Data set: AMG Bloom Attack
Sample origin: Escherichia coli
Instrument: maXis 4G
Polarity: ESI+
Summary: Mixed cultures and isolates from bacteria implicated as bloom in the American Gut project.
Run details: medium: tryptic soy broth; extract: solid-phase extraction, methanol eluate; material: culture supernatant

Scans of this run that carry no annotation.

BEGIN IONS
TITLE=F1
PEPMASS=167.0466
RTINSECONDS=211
84.9220 40
112.0716 8
120.0110 8
120.0286 6
125.9352 6
133.0303 9
135.0385 6
137.0525 12
139.0631 16
141.0453 14
143.9361 17
148.9606 7
148.9994 7
149.0395 6
149.0749 9
150.9984 8
157.0105 11
167.0458 100
END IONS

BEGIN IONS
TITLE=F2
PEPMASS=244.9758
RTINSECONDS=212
86.0573 12
103.0124 11
120.0298 22
126.0249 5
128.0095 5
154.0099 16
165.0473 5
174.9540 6
176.9800 5
200.9244 7
202.0078 5
203.0570 6
216.0260 6
217.0447 17
218.0274 5
219.9946 5
225.0274 6
244.9764 100
END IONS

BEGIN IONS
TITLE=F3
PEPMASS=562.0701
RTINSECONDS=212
118.0371 53
170.0443 38
199.0304 32
199.0619 31
217.0406 40
227.0066 59
245.0190 37
249.0509 49
292.0428 28
295.0410 61
312.0609 35
344.0401 100
392.0592 29
405.0479 27
486.0672 59
487.0660 32
539.0621 34
540.0710 49
END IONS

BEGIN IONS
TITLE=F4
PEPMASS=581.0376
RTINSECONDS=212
148.0172 5
201.9955 7
211.0606 6
272.9840 6
275.0046 8
300.9598 8
319.9915 5
332.0348 6
353.0363 5
410.0534 5
429.9789 5
457.4278 5
531.5225 14
532.0266 10
532.5239 8
572.0258 6
572.5442 7
581.0381 100
END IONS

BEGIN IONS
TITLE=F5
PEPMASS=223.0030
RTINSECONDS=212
84.0395 3
120.9525 3
120.9751 11
143.9731 2
148.9604 100
149.9619 6
154.0150 3
161.0431 3
176.9809 32
178.0495 3
201.0218 2
209.0129 3
END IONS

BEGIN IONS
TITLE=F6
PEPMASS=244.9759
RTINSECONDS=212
95.0174 10
98.0148 6
98.0300 9
110.0306 10
114.0265 7
120.0296 85
142.0039 11
153.0031 7
154.0069 14
154.0433 11
156.0118 6
173.0459 8
181.0211 11
197.0414 7
217.0458 16
239.0450 10
241.0183 7
244.9746 100
END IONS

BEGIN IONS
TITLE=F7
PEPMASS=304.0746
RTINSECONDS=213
148.9927 3
162.0025 4
162.0340 8
165.9900 3
177.0190 12
190.0360 4
191.0171 7
206.0377 3
208.0565 4
218.0038 5
219.0071 17
233.0223 3
248.0347 56
248.0779 3
249.0387 10
262.0211 3
275.0523 4
304.0755 100
END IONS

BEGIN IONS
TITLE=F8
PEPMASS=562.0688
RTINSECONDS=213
118.0356 18
120.0319 18
137.0499 17
153.0397 15
181.0151 14
193.0914 26
195.0271 24
197.0419 28
199.0292 15
217.0432 23
221.0715 36
227.0056 14
245.0233 16
249.0547 100
312.0657 20
326.0327 16
344.0347 15
345.0378 19
END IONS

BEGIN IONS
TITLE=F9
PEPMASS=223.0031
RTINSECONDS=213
120.9793 9
138.0430 4
148.9604 100
149.9668 10
155.9589 6
162.0361 5
164.0028 6
164.9198 4
166.9678 4
176.9814 17
177.9243 7
177.9901 12
200.0415 7
201.9942 6
208.9223 5
209.9199 4
210.0025 3
221.0711 5
END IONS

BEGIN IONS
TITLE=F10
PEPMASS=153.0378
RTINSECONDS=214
80.0178 10
83.0514 4
97.9450 2
107.0040 6
109.0323 5
110.0227 4
110.0363 3
120.0082 11
122.0248 5
123.0409 32
124.0380 4
126.0667 4
134.0149 5
134.9421 3
135.0353 18
136.0329 5
148.9139 3
153.0374 100
END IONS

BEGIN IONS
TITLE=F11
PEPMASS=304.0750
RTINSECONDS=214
134.9955 9
136.0183 15
145.0141 9
149.0087 11
151.9118 12
153.9524 11
154.0170 9
158.0504 12
162.0341 9
204.9897 12
211.9914 14
217.9184 9
219.0124 11
225.9688 12
248.0387 21
261.0127 13
292.2917 10
304.0757 100
END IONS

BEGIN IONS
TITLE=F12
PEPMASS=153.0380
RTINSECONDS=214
88.9161 9
97.9488 6
106.9633 7
107.0138 7
111.0281 6
113.9150 7
122.0324 10
123.0416 38
124.0124 6
125.0191 8
125.0518 8
129.9263 7
135.0345 37
137.9642 7
153.0379 100
END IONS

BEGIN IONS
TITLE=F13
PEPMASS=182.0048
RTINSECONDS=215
98.9367 5
110.0268 6
121.0285 5
126.9668 5
131.0006 6
136.0185 8
139.0112 6
148.9846 5
153.0414 6
153.0764 24
154.0275 5
155.0401 8
155.0514 10
162.9949 7
163.0198 6
164.0024 5
165.0342 6
182.0051 100
END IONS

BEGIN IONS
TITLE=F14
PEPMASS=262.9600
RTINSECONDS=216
83.0116 9
107.0028 10
120.0287 23
137.0219 8
145.0225 6
148.9556 6
151.9991 9
157.0433 8
190.0374 7
206.9778 6
228.0229 15
237.8923 7
241.0137 12
249.0288 9
250.0249 7
254.0306 9
261.0139 11
262.9615 100
END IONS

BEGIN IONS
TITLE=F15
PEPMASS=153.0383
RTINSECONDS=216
80.0186 5
95.9890 6
97.9501 5
109.0285 8
110.0087 3
118.0013 7
123.0400 14
129.9611 6
134.0225 5
135.0379 23
136.0206 5
153.0388 100
END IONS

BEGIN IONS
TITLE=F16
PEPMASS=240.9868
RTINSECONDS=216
104.9942 2
152.0006 13
153.0044 10
168.9895 2
208.9728 100
209.9739 13
225.0333 2
END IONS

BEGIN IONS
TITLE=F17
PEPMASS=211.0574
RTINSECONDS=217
86.0604 13
98.0199 4
99.0151 1
114.0446 3
122.0354 2
137.9634 1
138.0698 5
153.0036 1
154.0103 2
155.0959 1
165.9594 1
166.0508 1
171.0395 1
179.9861 1
183.0745 6
193.0489 1
208.9714 1
211.0576 100
END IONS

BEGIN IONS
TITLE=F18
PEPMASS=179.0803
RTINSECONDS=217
93.0080 1
109.0335 1
114.9826 1
121.0253 4
122.0327 20
123.0394 37
123.9888 1
124.0456 2
135.0362 3
136.0432 1
137.0516 3
153.9975 1
163.0023 1
164.0687 1
166.9667 1
175.9685 1
179.0799 100
END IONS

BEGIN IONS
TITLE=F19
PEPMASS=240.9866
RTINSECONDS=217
104.9939 2
150.9932 4
151.9991 14
153.0045 12
208.9736 100
209.9728 14
223.0735 2
END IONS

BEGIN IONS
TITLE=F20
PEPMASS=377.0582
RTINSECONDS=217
86.0603 30
116.0199 24
120.0319 45
148.0194 54
149.0193 20
166.0145 61
211.0593 22
219.9793 21
222.0083 23
229.0602 31
241.9820 68
255.9887 27
287.0352 41
288.0338 40
315.0195 35
318.9860 20
365.0053 35
377.0634 100
END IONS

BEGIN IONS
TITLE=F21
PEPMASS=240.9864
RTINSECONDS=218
95.0457 8
97.0584 20
120.0302 9
152.0043 21
153.0042 22
154.9962 10
157.0006 7
177.0095 14
181.0085 7
181.1135 7
208.9737 100
209.9747 11
210.2224 9
217.9921 8
221.0150 10
225.0309 17
229.0326 9
238.9493 9
END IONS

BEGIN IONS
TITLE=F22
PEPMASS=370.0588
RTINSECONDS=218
86.0571 12
125.0537 17
132.0469 12
162.9833 17
183.0719 27
184.0215 56
187.9644 21
205.9722 81
211.0536 12
229.0618 100
230.0654 24
231.0264 31
250.9989 58
259.0201 15
272.9485 12
273.0220 96
274.0267 19
301.0108 30
END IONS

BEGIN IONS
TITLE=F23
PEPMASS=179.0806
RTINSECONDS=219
121.0251 4
122.0323 11
123.0402 40
124.0401 4
132.0272 2
135.9785 2
135.9979 2
136.0381 2
151.0266 2
151.0671 2
153.9943 2
163.0056 2
163.0458 2
164.0658 3
166.0041 3
176.0045 2
177.0120 2
179.0809 100
END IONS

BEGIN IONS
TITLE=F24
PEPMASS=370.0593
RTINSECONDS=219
86.0623 14
132.0482 15
166.0537 15
177.9875 13
184.0201 49
185.0237 20
187.9664 43
195.0337 19
197.0609 13
205.9739 48
229.0602 91
230.9943 21
251.0022 72
251.9851 20
273.0244 87
274.0215 22
301.0050 100
304.9186 13
END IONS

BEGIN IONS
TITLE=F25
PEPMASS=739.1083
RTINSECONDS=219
120.0297 4
183.0724 10
187.9673 20
188.9748 4
205.9722 24
211.0629 11
229.0603 100
230.0647 9
273.0237 52
274.0260 7
282.9884 4
301.0070 9
398.0219 26
439.1083 19
440.1127 5
458.9487 4
483.0788 4
511.0547 9
END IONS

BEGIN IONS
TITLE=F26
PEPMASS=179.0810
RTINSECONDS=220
83.0167 3
121.0255 16
121.0485 7
122.0354 11
123.0395 21
124.0447 12
135.0410 5
137.0504 5
140.0033 3
148.0047 3
161.0253 3
162.0264 4
163.0091 6
166.0053 4
167.0236 8
168.0058 3
177.0091 4
179.0811 100
END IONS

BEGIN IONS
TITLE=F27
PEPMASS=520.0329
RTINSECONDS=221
86.0607 8
120.0336 5
136.0184 5
137.9674 5
172.0424 4
197.9790 4
229.0631 4
249.0607 10
254.9769 6
304.9681 5
317.9861 5
362.0123 5
463.5115 26
464.0226 24
464.5225 7
476.0338 4
498.9874 5
520.0336 100
END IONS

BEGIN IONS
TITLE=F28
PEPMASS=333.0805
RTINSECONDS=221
86.0601 4
87.0639 6
90.9178 4
116.9468 5
117.0239 6
119.0255 5
144.0099 5
149.0022 6
169.0650 4
174.0537 26
175.0574 4
210.9067 5
213.0180 4
220.0437 100
221.0425 14
227.9502 4
246.9600 4
280.1238 5
END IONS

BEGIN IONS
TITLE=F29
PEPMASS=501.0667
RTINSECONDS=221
91.0172 6
120.0324 12
136.0197 100
137.0233 8
155.0219 13
184.0592 5
213.0731 5
217.0454 10
225.0461 5
229.0609 35
245.0314 5
305.0142 7
383.0762 51
384.0756 14
399.0430 27
400.0367 5
472.0334 7
496.0547 13
END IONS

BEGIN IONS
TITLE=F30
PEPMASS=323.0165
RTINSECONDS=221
84.0027 2
98.9410 2
109.0295 3
111.9888 3
129.9954 2
131.0263 2
139.0216 2
140.0043 2
251.0289 5
276.0256 17
277.0354 2
278.9581 3
287.8858 2
288.0612 2
316.9545 2
316.9855 2
317.9767 3
323.0154 100
END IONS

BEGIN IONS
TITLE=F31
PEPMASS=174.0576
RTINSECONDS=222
91.0150 14
92.8608 9
106.0195 8
118.0257 17
119.0205 13
129.9978 13
131.0187 9
132.0278 24
144.0169 17
149.9492 12
153.8947 14
158.0023 7
158.0407 18
159.0398 11
160.9998 8
167.0344 13
172.0382 7
174.0548 100
END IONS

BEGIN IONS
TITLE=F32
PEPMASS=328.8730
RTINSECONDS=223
98.9437 100
116.0218 5
116.9487 5
130.0151 7
142.0079 7
144.0146 5
146.0028 8
159.0284 16
174.9200 18
176.9170 10
187.9932 31
205.0141 14
239.0385 5
250.8983 7
281.0467 7
285.0759 9
290.0464 4
327.0331 6
END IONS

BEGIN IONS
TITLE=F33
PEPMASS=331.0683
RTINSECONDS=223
98.9425 100
110.0221 10
146.0016 45
158.0315 15
159.0244 68
169.0141 14
169.9920 17
174.9194 13
176.9221 18
187.9960 79
188.9968 22
194.9540 12
205.0145 41
220.0471 9
231.0198 10
285.0784 11
286.0043 12
324.9778 11
END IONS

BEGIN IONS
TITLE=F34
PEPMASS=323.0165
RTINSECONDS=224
116.0226 4
132.0238 7
144.0257 4
155.0226 6
192.9189 4
228.9403 4
250.0458 4
251.0267 17
262.9812 5
263.0183 5
280.0621 10
281.0786 4
289.9970 5
290.9243 5
299.8856 5
310.9924 5
316.9752 11
323.0164 100
END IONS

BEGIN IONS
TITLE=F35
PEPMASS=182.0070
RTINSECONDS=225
80.9993 13
85.0383 11
113.9194 27
114.0453 15
125.0191 12
128.0756 10
138.0221 11
139.9996 10
150.0216 12
151.0710 13
153.0744 23
159.9854 15
162.9995 13
163.0208 14
164.0069 28
164.9921 17
165.0414 18
182.0052 100
END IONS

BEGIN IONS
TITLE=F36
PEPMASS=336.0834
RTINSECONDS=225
81.0353 8
85.0678 5
86.0641 3
91.0152 7
95.0108 5
119.0010 6
122.9948 20
136.0205 94
137.0253 4
146.9840 8
155.0826 8
156.0801 3
164.9880 42
182.0081 100
183.0106 4
291.0307 3
330.9788 5
332.0491 2
END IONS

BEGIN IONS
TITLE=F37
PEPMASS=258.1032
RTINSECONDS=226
86.0608 61
87.0678 2
109.0571 4
127.0588 14
128.0636 3
132.0486 100
133.0537 7
197.0473 4
212.1172 7
240.1030 3
258.1016 2
END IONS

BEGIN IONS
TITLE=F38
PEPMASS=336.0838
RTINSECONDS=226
84.9263 2
86.0625 3
91.0210 3
95.0482 5
118.0187 3
122.9950 14
136.0210 97
137.0265 6
155.0846 4
164.9886 33
165.9910 3
182.0077 100
183.0099 13
184.0126 4
211.0624 2
284.9599 3
290.0958 5
330.9850 4
END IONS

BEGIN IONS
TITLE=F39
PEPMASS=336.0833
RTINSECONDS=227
95.0479 3
96.0489 3
121.0535 3
122.9926 10
136.0225 62
146.9882 4
155.0786 10
164.9883 35
166.9975 5
182.0083 100
182.9911 3
183.0148 4
212.0866 2
232.9955 3
271.9179 3
292.9808 3
307.7502 3
330.9901 4
END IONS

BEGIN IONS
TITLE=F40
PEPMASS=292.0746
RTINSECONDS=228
103.0142 2
120.0325 100
121.0352 6
127.0604 10
149.0019 3
166.0206 100
167.0252 7
246.0896 3
292.0769 3
END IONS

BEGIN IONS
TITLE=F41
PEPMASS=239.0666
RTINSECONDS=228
98.0196 14
110.9927 8
120.0332 13
130.0490 8
133.0258 15
137.9774 9
154.0064 19
162.0390 13
165.0099 10
165.0376 8
175.9448 13
182.0080 9
183.9639 10
201.9651 8
208.9107 7
208.9781 7
216.9924 12
239.0641 100
END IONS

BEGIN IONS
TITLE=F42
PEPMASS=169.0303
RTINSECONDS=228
84.9233 14
99.0240 12
123.0708 8
139.0332 12
141.0450 5
153.9983 12
169.0305 100
END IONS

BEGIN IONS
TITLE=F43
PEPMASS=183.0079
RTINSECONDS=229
77.0095 4
86.0626 9
98.9366 4
101.0690 6
104.9913 100
106.0039 5
114.9873 4
119.0367 4
123.0191 5
123.0431 11
125.9942 5
140.0040 4
146.0000 4
155.0945 4
157.0645 4
164.0054 4
165.0023 8
183.0077 64
END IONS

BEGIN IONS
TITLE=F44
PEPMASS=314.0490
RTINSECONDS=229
116.0315 7
126.0041 6
146.9856 6
187.9951 9
204.9558 5
205.2047 7
218.2285 6
222.9077 5
241.9862 33
242.9951 13
261.0152 7
270.9804 29
277.1121 9
288.9830 7
291.0092 6
298.9677 7
300.0052 7
314.0481 100
END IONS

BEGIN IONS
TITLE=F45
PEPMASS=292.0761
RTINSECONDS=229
93.0311 3
103.0122 5
109.0471 2
120.0331 100
121.0340 12
127.0436 2
127.0603 9
128.0666 4
129.0650 2
130.9986 4
148.0143 2
149.9919 3
166.0201 82
167.0203 11
167.0433 2
188.9963 2
245.0081 5
246.0817 4
END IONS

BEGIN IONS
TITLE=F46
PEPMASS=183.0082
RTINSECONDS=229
84.0496 7
98.0385 9
104.9899 83
111.0049 10
112.0481 8
113.0188 8
121.0206 8
140.0538 9
140.9737 10
147.0362 7
155.0550 9
159.9866 11
164.0068 19
166.9550 8
168.9937 9
169.9366 8
173.0112 7
183.0085 100
END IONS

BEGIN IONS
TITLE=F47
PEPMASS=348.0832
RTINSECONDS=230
102.0148 12
102.9301 6
148.9679 17
156.0177 12
157.0294 7
165.9896 59
166.0186 6
181.9904 6
199.0992 6
208.1331 14
233.9623 7
238.1197 21
273.9281 7
284.1106 100
285.1105 21
303.9855 7
313.0860 8
337.9248 8
END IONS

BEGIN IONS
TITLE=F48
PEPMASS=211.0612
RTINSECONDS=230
86.0622 20
98.0199 4
99.0257 1
101.0152 1
125.0163 1
138.0742 2
154.0113 2
155.0089 1
155.0966 2
156.0176 1
165.0623 1
166.0553 1
169.0055 1
171.0618 1
183.0780 8
184.0771 1
185.0830 1
211.0610 100
END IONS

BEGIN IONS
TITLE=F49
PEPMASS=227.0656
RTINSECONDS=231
80.0169 1
119.0386 4
121.0279 13
122.0331 2
125.0227 1
130.0283 1
139.0313 8
141.0141 1
144.0277 1
157.0399 3
171.0316 1
181.0283 1
195.0284 1
196.0249 2
197.0311 3
211.0408 6
212.0482 3
227.0654 100
END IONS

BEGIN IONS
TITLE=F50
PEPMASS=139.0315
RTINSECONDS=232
95.0219 4
97.0282 2
109.0316 12
111.0180 3
111.0528 4
120.0208 4
121.0286 40
121.9488 2
139.0311 100
END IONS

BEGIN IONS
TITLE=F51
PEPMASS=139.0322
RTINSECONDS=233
92.9833 6
94.0336 5
96.0299 4
102.0990 2
108.0259 3
109.0299 14
110.0344 5
119.0162 4
121.0299 22
122.0371 5
123.0129 5
139.0316 100
END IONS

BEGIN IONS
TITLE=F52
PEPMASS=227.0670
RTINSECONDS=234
97.0608 3
119.0405 4
141.0008 2
141.0471 2
148.9399 3
153.0692 3
162.9475 3
179.9039 3
181.0266 19
185.0472 3
186.8893 3
191.1047 5
197.0331 5
209.1025 3
211.0299 4
211.0610 5
212.0469 5
227.0677 100
END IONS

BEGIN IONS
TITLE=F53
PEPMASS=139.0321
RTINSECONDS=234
108.0314 3
109.0328 15
111.0429 3
121.0272 29
139.0316 100
END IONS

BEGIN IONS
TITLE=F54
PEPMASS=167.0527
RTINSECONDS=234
84.9254 41
98.0182 14
103.0162 18
120.9312 7
122.0108 21
123.0413 17
123.0674 12
125.9337 10
126.0031 9
136.0340 9
137.9956 9
139.0694 31
140.9775 17
141.0508 13
149.0119 14
149.0451 21
150.0173 9
167.0517 100
END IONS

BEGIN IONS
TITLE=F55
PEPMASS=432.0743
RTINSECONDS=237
81.0019 2
83.0146 2
91.0031 2
91.0182 3
107.0432 14
119.0388 100
120.0448 7
129.0025 9
133.0142 2
135.0280 57
136.0302 5
147.0076 6
232.9841 3
281.0311 13
282.0355 4
299.9968 11
415.0561 13
416.0504 4
END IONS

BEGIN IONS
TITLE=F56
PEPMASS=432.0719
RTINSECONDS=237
84.9958 4
91.0200 5
107.0432 10
108.0482 3
111.0035 3
119.0390 100
120.0427 7
129.0022 8
135.0282 57
147.0112 3
232.9929 3
250.9664 2
281.0305 14
282.0346 3
300.0028 3
367.0060 5
415.0491 13
END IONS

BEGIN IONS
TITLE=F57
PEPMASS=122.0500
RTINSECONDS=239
79.0244 5
83.0326 12
88.9910 9
105.0291 100
109.8742 4
113.9211 8
122.0504 13
END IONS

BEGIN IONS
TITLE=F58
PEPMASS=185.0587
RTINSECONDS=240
86.0619 25
109.9452 7
118.9596 8
125.0297 10
135.9201 6
138.0188 15
140.0904 13
142.9040 6
143.0042 10
152.0074 10
161.0036 10
161.0408 6
162.9998 9
166.0112 7
173.0153 7
176.0181 9
182.0421 9
185.0578 100
END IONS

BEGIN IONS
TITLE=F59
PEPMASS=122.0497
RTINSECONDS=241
79.0239 13
80.0228 5
95.0111 11
104.9920 9
105.0283 100
106.0307 10
122.0517 54
END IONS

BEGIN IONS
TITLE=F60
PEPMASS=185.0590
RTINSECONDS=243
90.9114 9
101.0304 13
112.0501 9
114.0517 9
116.0288 8
127.0371 12
132.9206 14
137.9190 9
140.0497 16
143.9177 14
156.0590 10
161.9514 8
166.0393 13
168.0326 11
173.0132 23
173.2221 11
175.0177 25
185.0556 100
END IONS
